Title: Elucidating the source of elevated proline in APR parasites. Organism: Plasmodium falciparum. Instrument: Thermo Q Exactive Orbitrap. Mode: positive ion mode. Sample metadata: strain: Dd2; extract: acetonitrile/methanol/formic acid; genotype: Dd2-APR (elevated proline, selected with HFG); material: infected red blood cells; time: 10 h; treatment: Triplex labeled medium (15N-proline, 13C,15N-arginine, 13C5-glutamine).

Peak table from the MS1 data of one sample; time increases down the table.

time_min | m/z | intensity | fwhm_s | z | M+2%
1.88 | 523.521 | 8.0e5 | 2 | 1 | -
1.88 | 613.267 | 7.7e5 | 3 | 1 | -
1.88 | 366.301 | 7.3e5 | 3 | 1 | -
1.88 | 751.574 | 5.8e5 | 2 | 2 | -
1.88 | 220.083 | 4.5e5 | 2 | - | -
1.88 | 166.087 | 4.0e5 | 3 | - | -
1.88 | 377.327 | 3.9e5 | 3 | - | -
1.88 | 164.107 | 3.2e5 | 2 | - | -
1.88 | 599.251 | 3.0e5 | 4 | - | -
1.88 | 579.547 | 2.6e5 | 2 | - | -
1.88 | 371.124 | 2.5e5 | 2 | - | -
1.88 | 343.166 | 2.4e5 | 3 | - | -
1.88 | 254.248 | 2.4e5 | 2 | - | -
1.88 | 291.253 | 2.0e5 | 2 | - | -
1.88 | 233.175 | 1.9e5 | 2 | - | -
1.88 | 391.342 | 1.9e5 | 2 | - | -
1.89 | 370.332 | 1.0e6 | 2 | 1 | -
1.89 | 481.474 | 6.1e5 | 2 | 1 | -
1.89 | 348.290 | 5.5e5 | 3 | - | -
1.89 | 461.364 | 5.2e5 | 2 | 2 | -
1.89 | 539.914 | 3.8e5 | 3 | - | -
1.89 | 394.353 | 3.8e5 | 3 | - | -
1.89 | 645.293 | 3.1e5 | 3 | - | -
1.89 | 351.309 | 2.8e5 | 2 | - | -
1.89 | 568.935 | 2.7e5 | 3 | - | -
1.89 | 565.103 | 2.1e5 | 3 | 3 | -
1.89 | 526.219 | 2.0e5 | 2 | - | -
1.89 | 309.206 | 1.7e5 | 3 | - | -
1.89 | 481.872 | 5.9e5 | 3 | 2 | -
1.89 | 169.086 | 5.9e5 | 5 | - | -
1.89 | 172.170 | 5.8e5 | 3 | - | -
1.89 | 452.851 | 4.5e5 | 3 | 2 | -
1.89 | 183.079 | 3.1e5 | 2 | - | -
1.89 | 419.352 | 2.7e5 | 2 | - | -
1.89 | 363.311 | 2.5e5 | 3 | - | -
1.89 | 377.171 | 2.5e5 | 2 | - | -
1.89 | 423.359 | 2.5e5 | 2 | - | -
1.89 | 480.177 | 2.3e5 | 2 | - | -
1.89 | 389.135 | 2.1e5 | 4 | - | -
1.89 | 672.526 | 2.1e5 | 2 | - | -
1.89 | 191.107 | 1.9e5 | 4 | - | -
1.89 | 364.285 | 1.8e5 | 2 | - | -
1.89 | 121.065 | 1.6e5 | 5 | - | -
1.89 | 131.086 | 1.5e5 | 5 | - | -
1.89 | 375.156 | 1.0e6 | 3 | 1 | -
1.89 | 722.553 | 1.0e6 | 3 | 2 | -
1.89 | 437.374 | 9.9e5 | 2 | - | -
1.89 | 438.379 | 8.6e5 | 3 | - | -
1.89 | 123.117 | 8.4e5 | 3 | - | -
1.89 | 111.081 | 7.6e5 | 4 | - | -
1.89 | 149.133 | 7.0e5 | 3 | - | -
1.89 | 453.370 | 6.3e5 | 2 | - | -
1.89 | 300.290 | 6.3e5 | 3 | - | -
1.89 | 115.076 | 6.1e5 | 4 | - | -
1.89 | 239.201 | 6.1e5 | 3 | - | -
1.89 | 345.145 | 6.0e5 | 3 | - | -
1.89 | 97.065 | 5.6e5 | 4 | - | -
1.89 | 181.026 | 5.5e5 | 5 | - | -
1.89 | 367.336 | 5.4e5 | 3 | 1 | -
1.89 | 494.193 | 5.3e5 | 3 | 1 | -
1.89 | 329.150 | 5.1e5 | 3 | - | -
1.89 | 200.201 | 5.1e5 | 3 | - | -
1.89 | 268.227 | 5.0e5 | 3 | - | -
1.89 | 431.207 | 4.8e5 | 3 | - | -
1.89 | 139.076 | 4.8e5 | 4 | - | -
1.89 | 510.893 | 4.8e5 | 2 | 2 | -
1.89 | 319.300 | 4.8e5 | 3 | - | -
1.89 | 581.240 | 4.3e5 | 2 | - | -
1.89 | 372.348 | 4.3e5 | 2 | - | -
1.89 | 377.046 | 4.2e5 | 2 | - | -
1.89 | 127.076 | 3.9e5 | 4 | - | -
1.89 | 482.229 | 3.9e5 | 2 | - | -
1.89 | 387.311 | 3.8e5 | 2 | - | -
1.89 | 453.442 | 3.8e5 | 3 | - | -
1.89 | 526.432 | 3.8e5 | 3 | - | -
1.89 | 223.170 | 3.7e5 | 3 | - | -
1.89 | 700.573 | 3.7e5 | 2 | - | -
1.89 | 245.175 | 3.7e5 | 2 | - | -
1.89 | 313.119 | 3.6e5 | 2 | - | -
1.89 | 165.091 | 3.5e5 | 5 | - | -
1.89 | 99.081 | 3.4e5 | 9 | - | -
1.89 | 179.107 | 3.3e5 | 5 | - | -
1.89 | 391.150 | 3.2e5 | 3 | - | -
1.89 | 468.390 | 3.1e5 | 2 | - | -
1.89 | 183.138 | 3.1e5 | 3 | - | -
1.89 | 285.124 | 3.0e5 | 7 | - | -
1.89 | 251.201 | 3.0e5 | 3 | - | -
1.89 | 373.296 | 2.8e5 | 2 | - | -
1.89 | 178.087 | 2.8e5 | 3 | - | -
1.89 | 251.164 | 2.8e5 | 3 | - | -
1.89 | 197.118 | 2.8e5 | 5 | - | -
1.89 | 253.144 | 2.8e5 | 5 | - | -
1.89 | 85.065 | 2.7e5 | 3 | - | -
1.89 | 154.087 | 2.7e5 | 6 | - | -
1.89 | 186.149 | 2.7e5 | 3 | - | -
1.89 | 143.107 | 2.6e5 | 3 | - | -
1.89 | 380.338 | 2.6e5 | 3 | - | -
1.89 | 142.123 | 2.6e5 | 5 | - | -
1.89 | 113.096 | 2.5e5 | 3 | - | -
1.89 | 183.175 | 2.4e5 | 4 | - | -
1.89 | 225.113 | 2.4e5 | 7 | - | -
1.89 | 308.295 | 2.3e5 | 3 | - | -
1.89 | 229.194 | 2.3e5 | 3 | - | -
1.89 | 598.456 | 2.3e5 | 2 | - | -
1.89 | 221.154 | 2.3e5 | 4 | - | -
1.89 | 241.144 | 2.3e5 | 6 | - | -
1.89 | 453.406 | 2.3e5 | 1 | - | -
1.89 | 163.112 | 2.3e5 | 4 | - | -
1.89 | 238.217 | 2.3e5 | 3 | - | -
1.89 | 283.154 | 2.2e5 | 3 | - | -
1.89 | 384.312 | 2.1e5 | 3 | - | -
1.89 | 98.060 | 1.9e5 | 2 | - | -
1.89 | 547.521 | 1.9e5 | 2 | - | -
1.89 | 205.123 | 1.8e5 | 6 | - | -
1.89 | 199.097 | 1.7e5 | 9 | - | -
1.89 | 347.124 | 1.7e5 | 2 | - | -
1.89 | 249.149 | 1.7e5 | 5 | - | -
1.89 | 458.348 | 1.6e5 | 2 | - | -
1.89 | 83.049 | 1.6e5 | 4 | - | -
1.89 | 111.044 | 1.6e5 | 8 | - | -
1.89 | 730.568 | 1.6e5 | 2 | - | -
1.90 | 401.342 | 1.1e6 | 3 | 1 | -
1.90 | 350.306 | 1.1e6 | 3 | - | -
1.90 | 326.306 | 1.0e6 | 3 | 1 | -
1.90 | 133.101 | 1.0e6 | 3 | - | -
1.90 | 121.101 | 9.7e5 | 3 | - | -
1.90 | 151.148 | 8.7e5 | 3 | - | -
1.90 | 198.077 | 8.7e5 | 6 | - | -
1.90 | 135.117 | 8.5e5 | 3 | - | -
1.90 | 673.283 | 8.3e5 | 3 | 1 | -
1.90 | 155.107 | 8.3e5 | 3 | - | -
1.90 | 137.096 | 8.1e5 | 3 | - | -
1.90 | 215.165 | 8.0e5 | 3 | - | -
1.90 | 333.145 | 7.9e5 | 3 | - | -
1.90 | 181.159 | 7.7e5 | 5 | - | -
1.90 | 415.342 | 7.5e5 | 2 | 1 | -
1.90 | 210.186 | 7.3e5 | 3 | - | -
1.90 | 129.091 | 7.2e5 | 3 | - | -
1.90 | 163.148 | 7.0e5 | 4 | - | -
1.90 | 224.092 | 6.7e5 | 6 | - | -
1.90 | 81.070 | 6.5e5 | 3 | - | -
1.90 | 240.196 | 6.3e5 | 3 | - | -
1.90 | 147.117 | 6.1e5 | 3 | - | -
1.90 | 212.092 | 6.1e5 | 5 | - | -
1.90 | 165.164 | 5.7e5 | 3 | - | -
1.90 | 151.112 | 5.6e5 | 3 | - | -
1.90 | 105.070 | 5.6e5 | 3 | - | -
1.90 | 283.108 | 5.6e5 | 2 | - | -
1.90 | 125.096 | 5.6e5 | 4 | - | -
1.90 | 152.071 | 5.2e5 | 4 | - | -
1.90 | 482.406 | 5.1e5 | 3 | - | -
1.90 | 250.178 | 5.0e5 | 2 | - | -
1.90 | 183.102 | 4.9e5 | 5 | - | -
1.90 | 208.170 | 4.9e5 | 3 | - | -
1.90 | 195.138 | 4.8e5 | 4 | - | -
1.90 | 221.190 | 4.6e5 | 3 | - | -
1.90 | 245.139 | 4.5e5 | 3 | - | -
1.90 | 313.322 | 4.4e5 | 2 | - | -
1.90 | 424.364 | 4.4e5 | 3 | - | -
1.90 | 165.128 | 4.2e5 | 3 | - | -
1.90 | 107.070 | 4.2e5 | 7 | - | -
1.90 | 109.065 | 4.1e5 | 5 | - | -
1.90 | 334.311 | 4.1e5 | 3 | - | -
1.90 | 540.415 | 4.1e5 | 3 | - | -
1.90 | 237.185 | 4.0e5 | 3 | - | -
1.90 | 180.175 | 4.0e5 | 3 | - | -
1.90 | 383.331 | 4.0e5 | 3 | - | -
1.90 | 169.123 | 3.8e5 | 3 | - | -
1.90 | 452.395 | 3.8e5 | 2 | - | -
1.90 | 198.149 | 3.6e5 | 3 | - | -
1.90 | 137.133 | 3.5e5 | 3 | - | -
1.90 | 444.333 | 3.4e5 | 2 | - | -
1.90 | 101.060 | 3.4e5 | 3 | - | -
1.90 | 347.161 | 3.3e5 | 3 | - | -
1.90 | 207.138 | 3.3e5 | 3 | - | -
1.90 | 280.264 | 3.3e5 | 3 | - | -
1.90 | 386.327 | 3.3e5 | 2 | - | -
1.90 | 425.411 | 3.2e5 | 2 | - | -
1.90 | 207.175 | 3.1e5 | 2 | - | -
1.90 | 272.222 | 3.1e5 | 3 | - | -
1.90 | 223.133 | 3.0e5 | 4 | - | -
1.90 | 151.076 | 3.0e5 | 4 | - | -
1.90 | 448.165 | 3.0e5 | 3 | - | -
1.90 | 267.159 | 3.0e5 | 6 | - | -
1.90 | 89.060 | 3.0e5 | 8 | - | -
1.90 | 270.243 | 2.9e5 | 3 | - | -
1.90 | 283.145 | 2.9e5 | 3 | - | -
1.90 | 298.275 | 2.9e5 | 2 | - | -
1.90 | 149.096 | 2.9e5 | 8 | - | -
1.90 | 177.128 | 2.8e5 | 4 | - | -
1.90 | 127.112 | 2.8e5 | 5 | - | -
1.90 | 209.118 | 2.8e5 | 5 | - | -
1.90 | 540.448 | 2.7e5 | 2 | - | -
1.90 | 195.102 | 2.6e5 | 5 | - | -
1.90 | 225.149 | 2.6e5 | 6 | - | -
1.90 | 237.149 | 2.5e5 | 4 | - | -
1.90 | 225.185 | 2.5e5 | 3 | - | -
1.90 | 93.070 | 2.5e5 | 3 | - | -
1.90 | 155.071 | 2.4e5 | 4 | - | -
1.90 | 569.436 | 2.4e5 | 2 | - | -
